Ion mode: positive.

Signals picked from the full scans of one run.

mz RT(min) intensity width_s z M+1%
199.998 8.59 4.1e0 3 - -
140.999 8.60 9.1e0 5 - -
142.968 8.61 4.1e0 3 - -
184.982 8.63 1.7e1 6 - -
165.982 8.63 7.1e0 5 - -
139.988 8.65 2.6e1 9 - -
110.520 8.67 7.1e0 5 - -
257.919 8.67 2.0e0 4 - -
130.006 8.68 8.1e0 6 - -
129.951 8.68 6.1e0 3 - -
113.017 8.69 9.1e0 4 - -
140.954 8.71 6.1e0 7 - -
173.985 8.71 2.0e0 5 - -
137.964 8.72 5.2e0 4 - -
113.011 8.73 6.1e0 6 - -
169.976 8.74 1.9e1 4 - -
114.969 8.74 1.3e1 8 - -
115.965 8.74 3.0e1 7 - -
187.960 8.74 1.0e1 6 - -
101.963 8.74 2.0e0 7 - -
171.991 8.76 1.5e1 4 - -
159.962 8.76 1.5e1 7 - -
153.985 8.78 9.5e0 5 - -
184.983 8.79 1.7e1 3 - -
112.961 8.79 1.6e1 4 - -
102.026 8.79 6.1e0 5 - -
467.276 8.79 6.1e0 3 - -
241.887 8.79 2.3e1 7 - -
142.992 8.79 7.1e0 3 - -
109.520 8.79 3.0e0 4 - -
146.980 8.80 4.9e0 6 - -
101.011 8.81 6.0e0 5 - -
158.000 8.82 1.5e1 5 - -
153.980 8.82 8.5e0 8 - -
170.967 8.83 4.1e0 5 - -
169.981 8.84 1.9e1 7 - -
117.956 8.85 1.3e1 6 - -
142.962 8.85 6.1e0 4 - -
110.524 8.85 5.1e0 3 - -
305.906 8.85 4.1e0 4 - -
